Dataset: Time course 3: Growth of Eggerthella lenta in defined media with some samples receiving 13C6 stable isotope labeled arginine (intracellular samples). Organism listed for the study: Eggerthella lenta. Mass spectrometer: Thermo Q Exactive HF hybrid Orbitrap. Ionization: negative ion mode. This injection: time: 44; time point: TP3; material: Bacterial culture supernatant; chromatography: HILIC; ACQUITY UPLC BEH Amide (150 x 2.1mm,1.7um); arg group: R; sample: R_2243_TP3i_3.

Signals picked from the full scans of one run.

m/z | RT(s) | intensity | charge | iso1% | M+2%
326.9668 | 494 | 3.3e4 | - | - | -
198.9793 | 494 | 3.1e4 | - | - | -
356.0251 | 494 | 2.4e4 | - | - | -
182.0571 | 494 | 2.4e4 | - | - | -
98.9491 | 494 | 2.3e4 | - | - | -
305.9977 | 494 | 2.3e4 | - | - | -
288.9367 | 494 | 2.2e4 | - | - | -
85.9466 | 494 | 2.0e4 | - | - | -
247.9903 | 494 | 1.9e4 | - | - | -
238.0683 | 494 | 1.8e4 | - | - | -
271.0163 | 494 | 1.5e4 | - | - | -
128.0619 | 494 | 1.4e4 | - | - | -
84.9387 | 494 | 1.4e4 | - | - | -
248.9220 | 494 | 1.7e5 | 1 | 11 | -
102.0197 | 494 | 1.3e5 | - | - | -
221.9030 | 494 | 3.9e4 | - | - | -
296.9616 | 494 | 2.3e4 | - | - | -
144.8930 | 494 | 2.2e4 | - | - | -
358.0087 | 494 | 2.0e4 | - | - | -
394.9930 | 494 | 2.0e4 | - | - | -
192.8905 | 494 | 1.3e4 | - | - | -
171.9470 | 495 | 3.9e4 | - | - | -
325.9566 | 495 | 2.6e4 | - | - | -
204.9322 | 495 | 1.6e4 | - | - | -
165.0226 | 495 | 1.6e4 | - | - | -
270.9430 | 495 | 1.5e4 | - | - | -
115.8990 | 496 | 3.8e4 | - | - | -
118.0292 | 496 | 3.6e4 | - | - | -
265.9820 | 496 | 2.1e4 | - | - | -
100.9296 | 496 | 1.7e4 | - | - | -
135.0107 | 496 | 1.3e4 | - | - | -
160.9356 | 497 | 6.8e4 | - | - | -
316.9095 | 497 | 3.9e4 | - | - | -
285.9635 | 497 | 3.2e4 | - | - | -
263.9817 | 497 | 3.1e4 | - | - | -
144.9563 | 497 | 3.1e4 | - | - | -
331.9692 | 497 | 2.8e4 | - | - | -
146.9686 | 497 | 1.9e4 | - | - | -
238.8703 | 497 | 1.6e4 | - | - | -
142.9818 | 497 | 1.4e4 | - | - | -
219.9760 | 497 | 1.4e4 | - | - | -
159.0776 | 497 | 5.5e4 | - | - | -
100.9354 | 497 | 3.3e4 | - | - | -
256.8465 | 497 | 2.2e4 | - | - | -
146.9347 | 497 | 2.1e4 | - | - | -
237.8713 | 497 | 2.1e4 | - | - | -
312.9562 | 497 | 1.8e4 | - | - | -
144.9301 | 498 | 1.4e4 | - | - | -
101.9338 | 499 | 1.9e5 | - | - | -
299.9193 | 499 | 8.9e4 | - | - | -
115.9253 | 499 | 3.7e4 | - | - | -
189.9971 | 499 | 2.1e4 | - | - | -
353.9510 | 499 | 2.0e4 | - | - | -
236.9526 | 499 | 1.6e4 | - | - | -
148.9188 | 499 | 1.5e4 | - | - | -
273.8913 | 499 | 9.5e4 | - | - | -
219.9552 | 499 | 7.0e4 | - | - | -
197.9633 | 499 | 6.5e4 | - | - | -
164.9571 | 499 | 5.5e4 | - | - | -
156.9474 | 499 | 2.6e4 | - | - | -
240.8711 | 499 | 2.3e4 | - | - | -
112.9644 | 499 | 1.8e4 | - | - | -
232.0009 | 499 | 1.7e4 | - | - | -
221.9556 | 499 | 1.5e4 | - | - | -
168.9811 | 499 | 1.3e4 | - | - | -
183.9344 | 499 | 1.3e4 | - | - | -
173.0932 | 500 | 1.3e5 | - | - | -
241.0808 | 500 | 2.5e4 | - | - | -
234.8724 | 500 | 1.4e4 | - | - | -
91.0205 | 501 | 4.9e4 | - | - | -
196.8949 | 501 | 2.9e4 | - | - | -
274.8912 | 501 | 2.3e4 | - | - | -
148.9702 | 501 | 2.1e4 | - | - | -
132.9002 | 501 | 1.6e4 | - | - | -
119.9470 | 502 | 6.8e4 | - | - | -
135.8948 | 502 | 3.8e4 | - | - | -
245.1145 | 502 | 3.6e4 | - | - | -
159.9392 | 502 | 2.0e4 | - | - | -
224.9088 | 502 | 1.8e4 | - | - | -
144.9433 | 502 | 1.5e4 | - | - | -
137.8919 | 502 | 1.4e4 | - | - | -
386.8417 | 502 | 1.3e4 | - | - | -
113.9263 | 502 | 1.4e5 | - | - | -
90.9877 | 502 | 5.4e4 | - | - | -
115.9234 | 502 | 5.3e4 | - | - | -
100.9368 | 502 | 3.1e4 | - | - | -
285.9088 | 502 | 2.6e4 | - | - | -
264.8821 | 502 | 1.8e4 | - | - | -
349.8676 | 502 | 1.6e4 | - | - | -
335.8913 | 503 | 3.5e4 | - | - | -
165.8945 | 503 | 3.2e4 | - | - | -
387.1151 | 503 | 2.8e4 | - | - | -
316.9482 | 503 | 2.5e4 | - | - | -
252.9038 | 503 | 1.4e4 | - | - | -
101.9809 | 503 | 1.3e4 | - | - | -
201.9063 | 504 | 6.9e4 | - | - | -
326.9037 | 504 | 4.7e4 | - | - | -
239.9033 | 504 | 1.9e4 | - | - | -
178.9033 | 504 | 1.8e4 | - | - | -
367.9069 | 504 | 1.7e4 | - | - | -
